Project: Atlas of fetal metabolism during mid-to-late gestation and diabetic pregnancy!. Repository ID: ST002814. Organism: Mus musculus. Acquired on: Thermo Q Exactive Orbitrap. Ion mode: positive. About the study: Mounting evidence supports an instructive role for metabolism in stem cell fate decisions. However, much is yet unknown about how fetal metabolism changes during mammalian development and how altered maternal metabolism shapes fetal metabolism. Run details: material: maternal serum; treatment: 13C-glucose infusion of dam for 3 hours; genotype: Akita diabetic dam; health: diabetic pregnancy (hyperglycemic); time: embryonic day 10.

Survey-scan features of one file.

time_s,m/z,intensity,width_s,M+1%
1378,222.1482,2.5e4,20,-
1378,396.9113,2.5e4,176,-
1378,267.2056,2.5e4,17,-
1378,313.9820,2.4e4,41,-
1378,216.1952,1.9e4,20,-
1378,300.2883,1.9e4,20,-
1378,214.1794,1.9e4,24,-
1378,200.1639,1.9e4,24,-
1378,447.9117,1.8e4,17,-
1378,449.9100,1.8e4,17,-
1378,246.1955,1.8e4,17,-
1378,358.1996,1.7e4,20,-
1378,297.1586,1.7e4,20,-
1378,230.2105,1.6e4,17,-
1378,381.2958,1.6e4,17,-
1378,310.2001,1.6e4,17,-
1378,261.1587,1.5e4,23,-
1378,166.0858,1.5e4,34,-
1378,313.1892,1.5e4,20,-
1378,174.1484,1.5e4,27,-
1378,432.8841,1.4e4,20,-
1378,177.1269,1.4e4,20,-
1378,353.2055,1.4e4,23,-
1378,286.2003,1.3e4,24,-
1378,219.0982,1.3e4,17,-
1378,91.0538,1.3e4,24,-
1378,376.3404,1.3e4,17,-
1378,161.0956,1.2e4,34,-
1378,212.1638,1.2e4,20,-
1378,163.0748,1.2e4,34,-
1378,170.1535,1.1e4,20,-
1378,240.1950,1.1e4,13,-
1378,255.2310,1.1e4,30,-
1378,680.4778,1.1e4,20,-
1378,328.2008,1.0e4,13,-
1378,119.0854,1.0e4,27,-
1378,287.2209,9.7e3,17,-
1378,232.1899,9.1e3,17,-
1381,237.1953,2.1e5,20,14
1381,238.1793,9.2e4,17,-
1381,158.1535,7.5e4,24,-
1381,250.1793,7.2e4,20,-
1381,224.2001,6.1e4,17,-
1381,228.2314,5.7e4,20,-
1381,212.1753,4.8e4,34,-
1381,210.1847,4.3e4,20,-
1381,200.2004,4.2e4,20,-
1381,172.1691,4.1e4,20,-
1381,220.1688,3.3e4,20,-
1381,212.0097,3.2e4,20,-
1381,186.1847,3.1e4,20,-
1381,225.1953,2.7e4,20,-
1381,231.1155,2.4e4,219,-
1381,198.1847,2.2e4,20,-
1381,241.0849,1.9e4,27,-
1381,251.1746,1.9e4,17,-
1381,214.2159,1.8e4,17,-
1381,226.1793,1.7e4,20,-
1381,211.1687,1.6e4,24,-
1381,156.1379,1.6e4,30,-
1381,242.2467,1.5e4,13,-
1381,234.1845,1.4e4,30,-
1381,165.1018,1.3e4,20,-
1381,154.1222,1.3e4,27,-
1381,256.2260,1.2e4,17,-
1381,194.1534,1.2e4,20,-
1381,230.1169,9.9e3,20,-
1381,212.1109,9.3e3,258,-
1381,327.0767,9.2e3,13,-
1381,188.1640,8.0e3,27,-
1384,249.1952,1.5e5,17,15
1384,256.2625,8.3e4,20,17
1384,169.1330,6.3e4,27,-
1384,338.3402,5.0e4,20,25
1384,212.0621,3.7e4,54,-
1384,151.0862,3.1e4,24,-
1384,180.1013,2.7e4,24,-
1384,181.1329,2.4e4,17,-
1384,433.3551,1.9e4,17,-
1384,223.1796,1.8e4,13,-
1384,616.1740,1.7e4,34,47
1384,226.1218,1.7e4,17,-
1384,144.1379,1.7e4,70,-
1384,236.2001,1.5e4,17,-
1384,162.0909,1.5e4,20,-
1384,122.0963,1.3e4,14,-
1384,125.1071,9.4e3,17,-
1384,250.1905,8.8e3,17,-
1384,166.1222,8.7e3,14,-
1384,168.1377,8.6e3,175,-
1384,216.1376,7.6e3,14,-
1387,220.1324,8.3e4,20,-
1387,202.1220,6.8e4,17,-
1387,284.1956,3.3e4,315,-
1387,158.0960,3.3e4,24,-
1387,195.1850,2.3e4,17,-
1387,181.1693,2.2e4,20,-
1387,245.2003,1.7e4,17,-
1387,250.9870,1.4e4,14,-
1387,139.1226,1.3e4,21,-
1387,147.0759,1.2e4,118,-
1387,164.1065,9.2e3,17,-
1387,167.1538,8.8e3,14,-
1387,313.3198,7.5e3,21,-
1391,274.2728,3.4e5,21,17
1391,226.1583,1.7e4,18,-
1391,219.1483,9.5e3,64,-
1391,175.1184,8.6e3,49,-
1394,246.2418,2.0e5,21,15
1394,122.0599,8.2e4,28,-
1394,218.2106,6.5e4,24,13
1394,315.0783,5.7e4,32,9
1394,144.0803,1.9e4,21,-
1394,198.0907,1.3e4,14,-
1394,293.0964,1.2e4,60,-
1394,195.1124,7.7e3,31,-
1394,331.0430,6.1e3,18,-
1394,308.0895,5.2e3,53,-
1398,184.1690,1.7e4,38,-
1398,198.0545,9.4e3,21,-
1398,198.1271,6.7e3,14,-
1398,156.0803,6.1e3,14,-
1402,138.0658,1.9e4,45,-
1402,212.0734,8.4e3,75,-
1402,147.0548,5.7e3,32,-
1405,642.5997,4.6e3,36,-
1409,136.1117,9.9e3,39,-
1409,157.1330,4.3e3,111,-
1409,188.0911,3.7e3,61,-
1409,218.1014,3.3e3,21,-
1409,143.0698,3.2e3,21,-
1412,390.9622,4.9e3,165,-
1412,258.2780,3.4e3,28,-
1416,270.3141,7.6e3,43,-
1416,151.0320,4.7e3,14,-
1416,193.1693,3.9e3,21,-
1416,513.9427,3.7e3,54,-
1419,298.3454,5.7e3,36,-
1419,200.9673,5.3e3,154,-
1419,131.1063,3.2e3,57,-
1423,242.2830,2.0e4,53,-
1423,347.0151,8.3e3,89,-
1423,213.1951,4.3e3,50,-
1423,196.0122,3.5e3,39,-
1426,346.0186,1.1e4,97,-
1426,500.8875,4.2e3,143,-
1430,214.2520,1.6e4,61,-
1430,145.9850,5.2e3,83,-
1433,180.9809,4.7e3,90,-
1437,186.1062,3.3e3,32,-
1441,193.0012,1.8e4,151,-
1441,178.9855,1.2e4,168,-
1441,288.1942,3.6e3,46,-
1441,215.2106,3.0e3,22,-
1444,346.0076,7.5e3,140,-
1444,155.0809,3.6e3,46,-
1444,361.2104,3.5e3,32,-
1444,388.3402,3.5e3,57,-
1448,194.9966,7.3e3,168,-
1448,518.8980,4.0e3,68,-
1448,239.2358,3.6e3,43,-
1448,285.1792,3.5e3,39,-
1455,244.2623,5.4e3,43,-
1459,161.1167,3.4e3,18,-
1459,231.1581,3.4e3,58,-
1459,161.0955,3.3e3,43,-
1462,222.1479,3.4e3,43,-
1466,242.1740,4.2e3,72,-
1473,117.0908,3.8e3,54,-
1473,205.1076,3.2e3,43,-
1480,194.1535,4.8e3,83,-
1480,167.0811,3.4e3,22,-
1480,205.1175,3.3e3,47,-
1480,257.2656,3.3e3,43,-
1484,225.1836,4.4e3,22,-
1484,129.0655,3.6e3,50,-
1487,212.1167,7.0e3,76,-
1487,152.0700,3.7e3,47,-
1491,212.1741,1.9e4,44,-
1491,495.9321,4.7e3,122,-
1491,224.0907,3.5e3,40,-
1491,513.9428,3.4e3,40,-
1491,159.1013,3.2e3,22,-
1495,258.2780,5.8e3,73,-
1495,306.2984,3.5e3,40,-
1495,452.3923,3.5e3,33,-
1495,208.1618,3.5e3,29,-
1495,285.1791,3.1e3,29,-
1498,332.3296,4.3e3,22,-
1502,344.0328,4.0e3,61,-
1502,538.0098,3.9e3,129,-
1506,171.0881,6.4e3,54,-
1506,409.2425,5.9e3,228,-
1506,91.0545,4.5e3,61,-
1506,241.1784,3.7e3,43,-
1509,247.2255,5.0e3,97,-
1509,209.0591,4.1e3,51,-
1509,257.2208,3.9e3,97,-
1509,136.1045,3.9e3,47,-
1509,230.1168,3.8e3,94,-
